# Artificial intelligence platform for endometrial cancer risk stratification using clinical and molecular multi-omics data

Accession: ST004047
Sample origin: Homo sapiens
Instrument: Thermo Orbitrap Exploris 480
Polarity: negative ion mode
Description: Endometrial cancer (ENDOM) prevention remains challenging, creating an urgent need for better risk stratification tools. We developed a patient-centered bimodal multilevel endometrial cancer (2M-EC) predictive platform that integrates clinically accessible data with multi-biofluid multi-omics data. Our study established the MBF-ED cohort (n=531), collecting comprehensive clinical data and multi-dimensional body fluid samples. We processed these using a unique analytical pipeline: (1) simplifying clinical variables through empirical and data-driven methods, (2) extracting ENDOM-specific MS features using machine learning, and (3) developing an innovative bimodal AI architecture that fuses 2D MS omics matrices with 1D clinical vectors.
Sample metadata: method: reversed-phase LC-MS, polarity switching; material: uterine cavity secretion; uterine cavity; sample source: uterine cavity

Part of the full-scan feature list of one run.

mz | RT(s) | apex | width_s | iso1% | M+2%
395.220 | 537 | 6.5e5 | 3 | - | -
158.893 | 537 | 6.3e5 | 8 | - | -
481.257 | 537 | 5.8e5 | 5 | - | -
160.980 | 537 | 5.6e5 | 11 | - | -
131.071 | 537 | 5.3e5 | 17 | - | -
570.284 | 538 | 4.6e6 | 3 | 31 | -
116.921 | 538 | 3.0e6 | 38 | - | -
792.528 | 538 | 2.9e6 | 24 | - | -
347.295 | 538 | 1.8e6 | 4 | - | -
677.454 | 538 | 1.7e6 | 3 | - | -
411.311 | 538 | 1.2e6 | 7 | - | -
556.340 | 538 | 1.2e6 | 3 | - | -
510.388 | 538 | 1.1e6 | 6 | - | -
318.211 | 538 | 1.0e6 | 3 | - | -
618.960 | 538 | 1.0e6 | 3 | - | -
570.172 | 538 | 9.7e5 | 13 | - | -
249.186 | 538 | 9.7e5 | 3 | - | -
248.960 | 538 | 9.3e5 | 20 | - | -
191.180 | 538 | 8.9e5 | 3 | - | -
403.263 | 538 | 8.3e5 | 5 | - | -
345.221 | 538 | 8.1e5 | 3 | - | -
443.336 | 538 | 6.2e5 | 4 | - | -
239.868 | 538 | 5.9e5 | 9 | - | -
360.222 | 538 | 5.6e5 | 8 | - | -
201.941 | 538 | 5.2e5 | 31 | - | -
239.060 | 538 | 3.7e6 | 3 | - | -
451.343 | 538 | 3.1e6 | 11 | 32 | -
431.316 | 538 | 2.7e6 | 5 | 41 | -
112.986 | 538 | 2.6e6 | 21 | - | -
265.217 | 538 | 2.1e6 | 3 | - | -
433.236 | 538 | 1.5e6 | 4 | - | -
481.236 | 538 | 1.4e6 | 4 | - | -
224.028 | 538 | 1.2e6 | 3 | - | -
135.895 | 538 | 1.1e6 | 11 | - | -
321.210 | 538 | 9.9e5 | 5 | - | -
159.979 | 538 | 8.4e5 | 11 | - | -
454.281 | 538 | 7.1e5 | 5 | - | -
291.200 | 538 | 7.1e5 | 6 | - | -
363.230 | 539 | 5.2e5 | 3 | - | -
165.041 | 539 | 5.0e5 | 3 | - | -
531.273 | 540 | 4.6e6 | 5 | 30 | -
393.302 | 540 | 3.7e6 | 7 | 38 | -
507.369 | 540 | 1.5e6 | 9 | - | -
323.259 | 540 | 1.4e6 | 3 | - | -
495.252 | 540 | 9.4e5 | 3 | - | -
420.320 | 540 | 9.2e5 | 5 | - | -
667.463 | 540 | 8.6e5 | 4 | - | -
323.190 | 540 | 8.0e5 | 5 | - | -
116.080 | 540 | 6.5e5 | 28 | - | -
437.267 | 540 | 5.6e5 | 3 | - | -
214.852 | 540 | 5.3e5 | 4 | - | -
528.273 | 540 | 4.5e6 | 4 | 32 | -
558.333 | 540 | 2.7e6 | 5 | 29 | 28
410.237 | 540 | 2.2e6 | 4 | 24 | -
1105.740 | 540 | 1.3e6 | 3 | - | -
238.579 | 540 | 1.1e6 | 8 | - | -
653.301 | 540 | 1.0e6 | 3 | - | -
523.304 | 540 | 5.8e5 | 3 | - | -
443.316 | 541 | 4.2e6 | 9 | 34 | -
748.527 | 541 | 3.0e6 | 13 | 48 | -
463.225 | 541 | 1.7e6 | 4 | - | -
379.180 | 541 | 1.4e6 | 3 | - | -
309.205 | 541 | 1.3e6 | 3 | - | -
337.133 | 541 | 7.7e5 | 3 | - | -
561.488 | 541 | 7.5e5 | 11 | - | -
459.327 | 541 | 7.2e5 | 3 | - | -
393.195 | 541 | 7.0e5 | 4 | - | -
202.940 | 541 | 6.7e5 | 7 | - | -
356.263 | 541 | 6.1e5 | 3 | - | -
384.276 | 541 | 5.9e5 | 3 | - | -
279.614 | 541 | 5.6e5 | 9 | - | -
491.316 | 541 | 5.2e5 | 3 | - | -
206.851 | 541 | 5.2e5 | 6 | - | -
674.183 | 542 | 2.2e6 | 15 | 42 | -
534.356 | 542 | 2.2e6 | 3 | - | -
485.385 | 542 | 1.8e6 | 4 | - | -
467.214 | 542 | 9.4e5 | 3 | - | -
363.185 | 542 | 3.5e6 | 3 | - | -
722.512 | 542 | 2.8e6 | 13 | 52 | -
609.396 | 542 | 9.5e5 | 3 | - | -
293.189 | 543 | 4.4e6 | 4 | - | -
386.237 | 543 | 3.5e6 | 4 | - | -
423.311 | 543 | 1.3e6 | 6 | - | -
519.405 | 544 | 4.2e6 | 29 | - | -
285.222 | 544 | 3.8e6 | 3 | - | -
607.475 | 544 | 3.8e6 | 2 | - | -
388.210 | 544 | 2.5e6 | 3 | - | -
843.548 | 544 | 8.8e5 | 3 | - | -
100.040 | 544 | 7.8e5 | 8 | - | -
457.236 | 544 | 4.2e6 | 3 | - | -
342.265 | 544 | 3.9e6 | 4 | - | -
629.455 | 544 | 3.3e6 | 3 | - | -
231.212 | 544 | 2.3e6 | 5 | - | -
405.301 | 544 | 1.3e6 | 13 | - | -
230.564 | 544 | 1.2e6 | 9 | - | -
266.017 | 544 | 1.2e6 | 7 | - | -
76.060 | 544 | 1.2e6 | 3 | - | -
533.288 | 544 | 1.0e6 | 5 | - | -
535.400 | 545 | 3.6e6 | 17 | - | -
333.228 | 545 | 3.6e6 | 3 | - | -
